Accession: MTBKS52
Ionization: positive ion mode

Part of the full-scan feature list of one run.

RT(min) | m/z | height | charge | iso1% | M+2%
16.68 | 487.331 | 1.9e1 | - | - | -
16.68 | 383.255 | 1.6e1 | - | - | -
16.68 | 521.452 | 1.2e1 | - | - | -
16.68 | 631.542 | 4.3e1 | - | - | -
16.68 | 647.580 | 3.7e1 | - | - | -
16.68 | 609.545 | 3.5e1 | - | - | -
16.68 | 684.579 | 2.9e1 | - | - | -
16.68 | 471.293 | 2.5e1 | - | - | -
16.68 | 736.657 | 2.2e1 | - | - | -
16.68 | 170.098 | 1.6e1 | - | - | -
16.69 | 607.547 | 4.8e1 | - | - | -
16.69 | 676.610 | 4.8e1 | - | - | -
16.69 | 628.537 | 3.7e1 | - | - | -
16.69 | 429.217 | 2.8e1 | - | - | -
16.69 | 484.444 | 1.6e1 | - | - | -
16.70 | 621.559 | 3.8e1 | - | - | -
16.70 | 706.654 | 3.5e1 | - | - | -
16.70 | 167.034 | 3.5e1 | - | - | -
16.70 | 651.603 | 2.6e1 | - | - | -
16.70 | 427.277 | 2.1e1 | - | - | -
16.70 | 614.151 | 1.1e1 | - | - | -
16.71 | 581.531 | 4.0e1 | - | - | -
16.71 | 635.568 | 3.9e1 | - | - | -
16.71 | 615.082 | 2.2e1 | - | - | -
16.71 | 573.464 | 2.0e1 | - | - | -
16.71 | 717.620 | 1.4e1 | - | - | -
16.71 | 497.450 | 1.0e1 | - | - | -
16.72 | 371.291 | 3.7e1 | - | - | -
16.72 | 560.480 | 3.5e1 | - | - | -
16.72 | 691.612 | 3.0e1 | - | - | -
16.72 | 537.479 | 2.5e1 | - | - | -
16.72 | 679.637 | 2.4e1 | - | - | -
16.72 | 744.652 | 2.2e1 | - | - | -
16.72 | 559.329 | 1.3e1 | - | - | -
16.73 | 624.589 | 5.6e1 | - | - | -
16.73 | 562.489 | 4.8e1 | - | - | -
16.73 | 441.276 | 4.1e1 | - | - | -
16.73 | 229.132 | 3.5e1 | - | - | -
16.73 | 772.662 | 1.3e1 | - | - | -
16.73 | 504.419 | 1.2e1 | - | - | -
16.73 | 691.434 | 1.1e1 | - | - | -
16.73 | 593.527 | 4.9e1 | - | - | -
16.73 | 526.499 | 3.4e1 | 1 | 39 | -
16.73 | 534.460 | 3.1e1 | - | - | -
16.73 | 561.470 | 2.3e1 | - | - | -
16.73 | 365.863 | 1.5e1 | - | - | -
16.74 | 650.596 | 5.6e1 | - | - | -
16.74 | 670.573 | 3.3e1 | - | - | -
16.74 | 659.572 | 3.2e1 | - | - | -
16.74 | 718.655 | 2.9e1 | - | - | -
16.74 | 304.962 | 2.8e1 | - | - | -
16.74 | 549.470 | 2.7e1 | - | - | -
16.75 | 538.479 | 4.7e1 | - | - | -
16.75 | 565.508 | 3.2e1 | - | - | -
16.75 | 512.490 | 2.2e1 | - | - | -
16.75 | 518.415 | 1.8e1 | - | - | -
16.75 | 598.478 | 1.7e1 | - | - | -
16.75 | 619.407 | 1.4e1 | - | - | -
16.76 | 692.647 | 3.6e1 | - | - | -
16.76 | 556.530 | 2.9e1 | - | - | -
16.76 | 696.604 | 2.8e1 | - | - | -
16.76 | 103.963 | 1.5e1 | - | - | -
16.76 | 486.464 | 1.2e1 | - | - | -
16.77 | 676.619 | 4.5e1 | - | - | -
16.77 | 599.474 | 3.1e1 | - | - | -
16.77 | 803.460 | 2.8e1 | - | - | -
16.77 | 102.094 | 2.2e1 | - | - | -
16.77 | 496.452 | 2.1e1 | - | - | -
16.77 | 555.524 | 1.9e1 | - | - | -
16.77 | 111.026 | 1.3e1 | - | - | -
16.77 | 136.021 | 1.2e1 | - | - | -
16.78 | 619.541 | 5.2e1 | - | - | -
16.78 | 568.526 | 5.1e1 | - | - | -
16.78 | 633.551 | 4.3e1 | - | - | -
16.78 | 714.614 | 3.0e1 | - | - | -
16.78 | 542.530 | 2.0e1 | - | - | -
16.79 | 630.546 | 5.3e1 | - | - | -
16.79 | 603.509 | 4.1e1 | - | - | -
16.79 | 721.527 | 3.0e1 | - | - | -
16.79 | 217.104 | 2.2e1 | - | - | -
16.79 | 480.393 | 1.1e1 | - | - | -
16.79 | 674.587 | 4.2e1 | - | - | -
16.79 | 588.506 | 3.9e1 | - | - | -
16.79 | 146.983 | 2.5e1 | - | - | -
16.79 | 625.151 | 1.5e1 | - | - | -
16.79 | 499.465 | 9.1e0 | - | - | -
16.80 | 550.490 | 5.8e1 | - | - | -
16.80 | 602.513 | 5.4e1 | - | - | -
16.80 | 617.526 | 4.1e1 | - | - | -
16.80 | 686.604 | 3.3e1 | - | - | -
16.80 | 710.607 | 2.9e1 | - | - | -
16.80 | 612.492 | 2.0e1 | - | - | -
16.80 | 421.302 | 1.6e1 | - | - | -
16.80 | 111.022 | 1.5e1 | - | - | -
16.81 | 568.535 | 5.3e1 | - | - | -
16.81 | 591.515 | 4.3e1 | - | - | -
16.81 | 560.471 | 3.5e1 | - | - | -
16.81 | 512.481 | 3.2e1 | - | - | -
16.81 | 684.580 | 2.9e1 | - | - | -
16.81 | 571.443 | 1.9e1 | - | - | -
